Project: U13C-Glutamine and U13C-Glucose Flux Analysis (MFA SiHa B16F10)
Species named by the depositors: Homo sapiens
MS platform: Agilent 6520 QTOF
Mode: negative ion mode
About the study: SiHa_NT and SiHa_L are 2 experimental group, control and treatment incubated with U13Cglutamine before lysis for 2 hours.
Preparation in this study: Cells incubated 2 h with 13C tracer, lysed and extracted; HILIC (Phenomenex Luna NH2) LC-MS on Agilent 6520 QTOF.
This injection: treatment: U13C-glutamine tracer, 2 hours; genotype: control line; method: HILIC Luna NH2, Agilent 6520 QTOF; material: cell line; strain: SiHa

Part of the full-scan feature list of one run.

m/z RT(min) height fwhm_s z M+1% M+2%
291.099 0.12 1.1e3 9 - - -
254.905 0.14 1.1e3 83 - - -
235.179 0.17 1.2e3 9 - - -
233.048 0.19 1.6e3 7 - - -
146.026 0.19 1.2e3 7 - - -
352.855 0.22 1.1e3 20 - - -
465.150 0.24 1.0e3 5 - - -
294.889 0.24 9.9e2 64 - - -
194.935 0.41 2.8e3 23 - - -
259.921 0.42 1.1e3 34 - - -
330.991 0.42 1.1e3 13 - - -
291.097 0.42 1.1e3 11 - - -
409.242 0.42 1.0e3 6 - - -
261.056 0.44 1.1e3 15 - - -
192.904 0.44 1.0e3 44 - - -
214.911 0.49 1.1e3 28 - - -
330.916 0.51 1.1e3 13 - - -
442.138 0.54 1.0e3 6 - - -
291.101 0.56 1.2e3 13 - - -
389.310 0.56 1.1e3 10 - - -
192.072 0.56 1.0e3 11 - - -
465.157 0.57 1.4e3 16 - - -
274.880 0.57 1.3e3 65 - - -
306.075 0.62 1.1e3 30 - - -
194.904 0.69 1.9e3 14 - - -
465.164 0.69 1.6e3 10 - - -
272.100 0.69 1.3e3 12 - - -
277.116 0.69 1.0e3 9 - - -
249.031 0.74 1.9e3 24 - - -
306.074 0.74 1.0e3 22 - - -
194.933 0.81 2.3e3 16 - - -
356.994 0.82 1.9e3 40 - - -
289.060 0.86 3.0e3 62 - - -
235.181 0.86 1.2e3 44 - - -
249.034 0.87 2.5e3 9 - - -
312.903 0.87 1.3e3 13 - - -
306.077 0.92 1.0e3 27 - - -
260.919 0.92 1.0e3 31 - - -
465.154 1.01 1.3e3 16 - - -
249.030 1.02 1.7e3 12 - - -
325.028 1.07 1.3e3 4 - - -
409.240 1.07 1.1e3 45 - - -
442.138 1.16 1.1e3 17 - - -
465.164 1.19 1.8e3 20 - - -
272.103 1.19 1.3e3 47 - - -
261.058 1.21 1.4e3 19 - - -
212.078 1.22 1.1e3 43 - - -
285.046 1.26 2.3e3 25 - - -
297.030 1.26 1.0e3 57 - - -
176.928 1.27 1.0e3 20 - - -
356.993 1.29 2.0e3 40 - - -
358.880 1.32 9.8e2 90 - - -
259.921 1.34 1.2e3 71 - - -
249.033 1.44 2.0e3 24 - - -
474.837 1.47 1.1e3 8 - - -
210.928 1.51 2.5e3 6 - - -
443.130 1.54 1.7e3 83 - - -
254.909 1.54 1.0e3 11 - - -
261.057 1.56 1.4e3 39 - - -
312.986 1.59 1.0e3 27 - - -
176.930 1.61 1.0e3 9 - - -
599.232 1.64 1.7e3 99 1 56 -
332.269 1.64 1.3e3 106 - - -
380.904 1.66 1.5e3 36 - - -
192.902 1.66 1.0e3 85 - - -
406.158 1.67 1.8e3 109 - - -
263.010 1.69 2.9e3 15 1 17 -
286.104 1.71 9.9e2 10 - - -
270.882 1.74 1.2e3 8 - - -
274.880 1.74 1.1e3 37 - - -
312.908 1.76 1.5e3 22 - - -
442.133 1.76 1.2e3 40 - - -
352.857 1.77 1.4e3 107 - - -
409.241 1.77 1.1e3 15 - - -
272.103 1.77 1.1e3 9 - - -
318.890 1.77 1.1e3 12 - - -
289.058 1.81 2.5e3 24 - - -
465.164 1.82 1.8e3 6 - - -
132.936 1.86 1.2e3 98 - - -
176.928 1.87 1.0e3 15 - - -
277.120 1.91 1.0e3 16 - - -
134.972 1.92 1.2e3 26 - - -
361.187 1.94 1.3e3 11 - - -
249.037 1.96 2.7e3 14 - - -
176.983 1.96 2.2e3 28 - - -
345.089 1.97 3.2e3 17 - - -
194.937 1.97 2.8e3 64 - - -
291.101 1.97 1.6e3 26 - - -
334.142 1.97 1.4e3 55 - - -
214.913 1.97 1.2e3 23 - - -
364.892 1.97 1.2e3 7 - - -
312.990 1.97 1.0e3 15 - - -
353.137 1.97 1.0e3 9 - - -
463.273 1.97 1.0e3 12 - - -
233.924 1.99 2.6e3 19 - - -
271.095 1.99 2.3e3 4 - - -
192.070 1.99 2.0e3 40 - - -
347.096 1.99 1.5e3 13 - - -
276.050 1.99 1.1e3 12 - - -
448.263 1.99 1.1e3 33 - - -
332.094 1.99 1.0e3 16 - - -
176.931 1.99 1.0e3 24 - - -
274.053 2.01 2.5e3 16 - - -
339.036 2.01 1.4e3 15 - - -
449.285 2.01 1.2e3 13 1 40 -
489.288 2.01 1.2e3 13 - - -
270.885 2.01 1.2e3 10 - - -
141.017 2.02 2.3e3 42 - - -
304.064 2.02 1.9e3 21 - - -
331.101 2.02 1.4e3 9 - - -
312.985 2.02 1.4e3 12 - - -
389.124 2.02 1.3e3 10 - - -
234.923 2.04 2.2e3 19 - - -
288.069 2.04 1.6e3 19 - - -
330.083 2.04 1.1e3 16 - - -
416.268 2.06 1.6e3 29 - - -
202.055 2.06 1.2e3 24 - - -
277.124 2.06 1.0e3 15 - - -
288.909 2.07 2.2e3 19 - - -
318.148 2.07 1.7e3 24 - - -
263.009 2.07 1.6e3 19 - - -
361.189 2.07 1.6e3 30 - - -
254.959 2.09 1.5e3 28 - - -
475.296 2.09 1.3e3 15 - - -
432.264 2.11 1.9e3 24 - - -
304.169 2.11 1.2e3 19 - - -
265.145 2.11 1.2e3 15 - - -
194.939 2.12 2.9e3 18 - - -
306.073 2.12 1.5e3 29 - - -
494.304 2.12 1.1e3 11 - - -
146.030 2.12 1.0e3 13 - - -
581.367 2.14 1.2e3 12 - - -
137.937 2.14 1.1e3 36 - - -
607.370 2.14 1.0e3 9 - - -
263.099 2.16 1.7e3 23 - - -
555.343 2.16 9.9e2 9 - - -
695.322 2.17 1.1e3 15 - - -
250.074 2.19 1.0e3 21 - - -
168.964 2.21 1.8e3 26 - - -
449.286 2.21 1.2e3 18 - - -
447.278 2.24 1.6e3 23 - - -
461.288 2.24 1.4e3 36 - - -
256.061 2.24 1.0e3 8 - - -
433.294 2.26 1.4e3 7 - - -
261.127 2.27 1.1e3 35 - - -
203.053 2.27 1.1e3 6 - - -
584.356 2.27 1.0e3 19 - - -
233.051 2.27 1.0e3 11 - - -
404.234 2.29 1.3e3 17 - - -
435.263 2.29 1.1e3 25 - - -
363.020 2.32 1.7e3 22 - - -
409.235 2.32 1.0e3 20 - - -
555.337 2.32 9.8e2 11 - - -
219.175 2.34 2.9e3 26 - - -
150.934 2.34 1.7e3 27 - - -
360.011 2.36 1.0e3 15 - - -
203.055 2.36 1.0e3 13 - - -
211.081 2.37 1.8e3 9 - - -
413.198 2.37 1.5e3 28 - - -
218.041 2.37 1.4e3 12 - - -
343.171 2.39 2.5e3 28 - - -
318.096 2.41 1.6e3 18 - - -
465.163 2.41 1.2e3 13 - - -
284.038 2.41 1.1e3 8 - - -
219.045 2.42 2.2e3 27 - - -
372.143 2.42 1.8e3 13 - - -
193.057 2.44 1.3e3 8 - - -
401.133 2.44 1.3e3 28 - - -
353.129 2.44 1.1e3 25 - - -
152.930 2.44 1.1e3 21 - - -
256.092 2.44 9.8e2 6 - - -
171.006 2.46 2.3e3 20 - - -
341.124 2.46 1.5e3 8 - - -
601.240 2.46 1.4e3 22 - - -
415.313 2.46 1.3e3 27 - - -
329.284 2.46 1.1e3 19 - - -
372.139 2.47 2.0e3 22 - - -
165.074 2.47 1.8e3 24 - - -
341.122 2.47 1.6e3 27 - - -
446.192 2.47 1.4e3 12 - - -
181.193 2.47 1.1e3 13 - - -
290.082 2.47 1.1e3 7 - - -
123.012 2.47 1.1e3 19 - - -
389.306 2.49 2.1e3 29 1 34 -
281.246 2.49 1.4e3 13 - - -
625.503 2.49 1.2e3 17 - - -
345.281 2.49 9.8e2 22 - - -
701.589 2.51 1.5e3 10 1 65 -
203.052 2.51 1.1e3 38 - - -
177.039 2.51 1.1e3 10 - - -
405.303 2.52 1.9e3 14 1 29 -
701.583 2.52 1.5e3 16 1 65 -
641.570 2.52 1.4e3 17 - - -
401.326 2.52 1.4e3 17 - - -
793.310 2.52 1.3e3 15 - - -
479.175 2.52 1.2e3 16 - - -
212.077 2.52 1.1e3 13 - - -
417.323 2.52 9.9e2 10 - - -
223.028 2.54 2.9e3 22 - - -
682.589 2.56 1.4e3 17 - - -
